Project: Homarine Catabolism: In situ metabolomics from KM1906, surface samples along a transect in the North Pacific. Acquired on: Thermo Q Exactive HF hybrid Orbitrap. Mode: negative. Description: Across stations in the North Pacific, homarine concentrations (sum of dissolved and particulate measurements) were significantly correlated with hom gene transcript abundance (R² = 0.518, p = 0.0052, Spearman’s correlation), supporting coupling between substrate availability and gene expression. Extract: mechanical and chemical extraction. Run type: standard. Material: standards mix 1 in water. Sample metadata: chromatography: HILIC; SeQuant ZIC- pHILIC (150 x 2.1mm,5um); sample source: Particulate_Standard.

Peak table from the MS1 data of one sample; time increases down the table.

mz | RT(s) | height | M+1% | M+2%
123.901 | 229 | 1.5e5 | - | -
473.283 | 230 | 2.4e5 | - | -
265.148 | 230 | 8.1e4 | - | -
158.016 | 230 | 5.3e4 | - | -
215.009 | 231 | 5.6e4 | - | -
185.010 | 231 | 4.5e4 | - | -
61.017 | 233 | 2.0e5 | - | -
212.235 | 233 | 1.0e5 | - | -
257.239 | 233 | 5.1e4 | - | -
210.931 | 234 | 6.7e4 | - | -
88.039 | 236 | 5.1e4 | - | -
304.016 | 237 | 1.8e5 | - | -
152.032 | 237 | 7.5e4 | - | -
91.029 | 238 | 3.2e5 | - | -
120.056 | 238 | 2.3e5 | - | -
171.066 | 238 | 2.3e5 | - | -
131.035 | 238 | 2.1e5 | - | -
105.045 | 238 | 1.8e5 | - | -
134.035 | 238 | 1.7e5 | - | -
159.067 | 238 | 1.3e5 | - | -
163.061 | 238 | 1.2e5 | - | -
215.083 | 238 | 4.9e4 | - | -
93.044 | 239 | 6.1e4 | - | -
273.883 | 239 | 4.7e4 | - | -
276.932 | 240 | 7.5e4 | - | -
100.039 | 241 | 6.3e4 | - | -
227.057 | 241 | 4.4e4 | - | -
91.029 | 242 | 3.7e5 | - | -
65.013 | 242 | 3.4e5 | - | -
132.056 | 242 | 3.3e5 | - | -
92.024 | 242 | 3.0e5 | - | -
105.045 | 242 | 2.3e5 | - | -
82.029 | 242 | 2.2e5 | - | -
68.013 | 242 | 1.9e5 | - | -
123.055 | 242 | 1.9e5 | - | -
133.051 | 242 | 1.7e5 | - | -
249.977 | 242 | 1.6e5 | - | -
147.067 | 242 | 1.2e5 | - | -
138.066 | 242 | 1.1e5 | - | -
212.235 | 242 | 9.7e4 | - | -
137.035 | 242 | 4.4e4 | - | -
212.131 | 243 | 1.6e5 | - | -
93.019 | 243 | 1.1e5 | - | -
298.914 | 243 | 5.0e4 | - | -
99.925 | 243 | 4.5e4 | - | -
248.080 | 244 | 9.0e4 | - | -
128.034 | 244 | 7.2e4 | - | -
61.001 | 245 | 2.8e5 | - | -
227.077 | 245 | 9.9e4 | - | -
185.154 | 245 | 6.8e4 | - | -
164.034 | 245 | 5.3e4 | - | -
157.011 | 246 | 1.0e5 | - | -
238.127 | 246 | 7.3e4 | - | -
141.937 | 246 | 5.4e4 | - | -
123.960 | 247 | 5.3e4 | - | -
61.001 | 248 | 2.5e5 | - | -
210.931 | 248 | 6.8e4 | - | -
61.036 | 248 | 5.1e4 | - | -
112.984 | 249 | 8.5e4 | - | -
369.301 | 249 | 6.9e4 | - | -
170.027 | 249 | 6.4e4 | - | -
99.044 | 249 | 5.1e4 | - | -
157.007 | 249 | 4.4e4 | - | -
82.040 | 249 | 3.6e5 | - | -
132.056 | 249 | 3.1e5 | - | -
92.024 | 249 | 2.6e5 | - | -
136.051 | 249 | 1.5e5 | - | -
95.024 | 249 | 1.1e5 | - | -
72.008 | 249 | 4.7e4 | - | -
131.053 | 250 | 2.7e5 | - | -
145.051 | 250 | 2.3e5 | - | -
283.630 | 250 | 7.0e4 | - | -
99.019 | 250 | 6.8e4 | - | -
74.990 | 250 | 4.7e4 | - | -
188.092 | 251 | 7.6e4 | - | -
316.151 | 252 | 1.2e5 | - | -
112.998 | 252 | 8.7e4 | - | -
215.082 | 252 | 6.4e4 | - | -
93.017 | 253 | 5.0e4 | - | -
188.905 | 254 | 1.4e5 | - | -
378.847 | 254 | 9.9e4 | - | -
337.331 | 254 | 8.2e4 | - | -
217.836 | 254 | 7.7e4 | - | -
300.870 | 255 | 1.8e5 | - | -
215.837 | 255 | 1.8e5 | - | -
316.739 | 256 | 1.1e5 | - | -
88.039 | 256 | 7.1e4 | - | -
146.024 | 257 | 9.4e4 | - | -
215.082 | 257 | 6.1e4 | - | -
127.038 | 257 | 4.3e4 | - | -
201.113 | 258 | 7.8e4 | - | -
253.217 | 258 | 4.5e4 | - | -
269.249 | 259 | 1.1e5 | - | -
63.961 | 259 | 6.1e4 | - | -
158.016 | 259 | 4.8e4 | - | -
158.126 | 259 | 4.8e4 | - | -
114.935 | 259 | 2.7e5 | - | -
227.073 | 259 | 8.7e4 | - | -
146.965 | 259 | 6.9e4 | - | -
369.301 | 259 | 6.3e4 | - | -
